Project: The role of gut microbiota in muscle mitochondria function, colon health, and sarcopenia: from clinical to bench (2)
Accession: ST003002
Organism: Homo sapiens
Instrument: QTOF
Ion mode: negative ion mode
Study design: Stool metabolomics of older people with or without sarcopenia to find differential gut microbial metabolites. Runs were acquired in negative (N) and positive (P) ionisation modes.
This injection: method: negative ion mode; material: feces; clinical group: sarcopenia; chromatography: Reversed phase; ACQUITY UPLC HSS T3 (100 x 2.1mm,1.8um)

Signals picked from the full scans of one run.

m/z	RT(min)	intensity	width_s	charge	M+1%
499.289	6.09	3.6e2	24	-	-
471.285	6.10	1.2e3	4	-	-
439.268	6.10	1.0e3	24	-	-
419.183	6.10	5.1e2	2	-	-
473.283	6.10	4.7e2	2	-	-
351.180	6.10	4.7e2	21	-	-
387.158	6.10	4.2e2	2	-	-
801.335	6.11	1.6e3	4	1	57
817.329	6.11	3.7e2	2	-	-
110.984	6.11	3.7e2	4	-	-
525.304	6.11	3.6e2	25	-	-
421.917	6.12	1.1e3	3	-	-
431.264	6.12	4.9e2	11	-	-
513.340	6.12	3.3e2	10	-	-
491.299	6.12	3.3e2	12	-	-
487.324	6.12	3.0e2	8	-	-
443.257	6.13	1.6e3	3	1	27
470.275	6.13	8.2e2	3	-	-
673.342	6.13	4.5e2	14	-	-
108.022	6.13	4.4e2	2	-	-
136.017	6.13	4.3e2	2	-	-
197.904	6.13	4.2e2	16	-	-
109.030	6.13	3.7e2	2	-	-
537.339	6.13	2.9e2	12	-	-
341.196	6.13	9.1e2	10	-	-
315.127	6.13	7.2e2	16	-	-
403.269	6.13	5.5e2	5	-	-
287.223	6.13	5.2e2	2	-	-
495.296	6.13	3.2e2	8	-	-
268.953	6.13	3.0e2	7	-	-
455.263	6.14	9.9e2	27	-	-
232.059	6.14	3.0e2	3	-	-
425.217	6.14	2.8e2	4	-	-
493.290	6.15	4.5e2	28	-	-
316.636	6.15	4.5e2	6	-	-
427.269	6.15	3.8e2	18	-	-
259.816	6.16	9.2e2	25	-	-
201.025	6.16	4.4e2	11	-	-
409.258	6.16	2.9e2	2	-	-
593.332	6.17	7.5e2	25	-	-
423.273	6.17	4.5e2	15	-	-
485.185	6.17	4.4e2	4	-	-
313.145	6.17	3.4e2	3	-	-
337.201	6.17	3.0e2	12	-	-
443.211	6.18	6.4e2	8	-	-
353.196	6.18	5.3e2	10	-	-
405.263	6.18	3.4e2	3	-	-
440.272	6.18	3.3e2	12	-	-
223.840	6.18	3.1e2	4	-	-
507.295	6.18	5.6e2	14	-	-
1087.449	6.18	5.0e2	3	2	111
367.220	6.18	3.6e2	8	-	-
257.175	6.18	3.3e2	4	-	-
198.907	6.18	3.1e2	4	-	-
394.243	6.19	7.0e2	7	-	-
170.887	6.19	3.8e2	5	-	-
513.340	6.19	3.2e2	7	-	-
493.307	6.20	5.8e2	3	-	-
504.279	6.20	2.9e2	4	-	-
413.200	6.21	8.8e2	4	-	-
243.899	6.21	6.0e2	16	-	-
287.128	6.21	5.6e2	3	-	-
241.144	6.21	3.6e2	14	-	-
255.155	6.21	3.2e2	2	-	-
465.247	6.21	3.2e2	8	-	-
594.336	6.21	2.8e2	8	-	-
146.966	6.22	8.3e2	45	-	-
371.243	6.22	5.5e2	11	-	-
453.284	6.22	3.4e2	5	-	-
461.252	6.22	3.2e2	10	-	-
447.273	6.22	3.0e2	4	-	-
411.238	6.23	1.1e3	8	-	-
216.881	6.23	3.6e2	4	-	-
415.215	6.23	1.0e3	5	-	-
393.267	6.23	6.7e2	3	-	-
1037.921	6.23	4.6e2	2	2	114
373.168	6.23	3.3e2	5	-	-
443.299	6.23	3.0e2	2	-	-
559.274	6.24	1.3e3	3	1	31
249.015	6.24	9.6e2	4	-	-
204.030	6.24	8.4e2	4	-	-
493.313	6.24	8.1e2	5	1	33
159.045	6.24	7.4e2	4	-	-
1006.423	6.24	6.9e2	3	2	110
327.217	6.24	4.3e2	19	-	-
539.356	6.24	4.0e2	13	-	-
463.269	6.24	3.7e2	23	-	-
223.840	6.24	3.6e2	2	-	-
469.315	6.24	2.9e2	4	-	-
209.949	6.25	1.2e3	17	-	-
300.160	6.25	1.2e3	3	-	-
336.135	6.25	8.1e2	6	-	-
363.155	6.25	7.9e2	3	-	-
461.000	6.25	5.9e2	2	-	-
462.998	6.25	5.8e2	2	-	-
1024.413	6.25	5.5e2	2	2	115
359.077	6.25	5.4e2	3	-	-
393.227	6.25	4.4e2	41	-	-
425.024	6.25	4.0e2	2	-	-
363.942	6.25	3.0e2	9	-	-
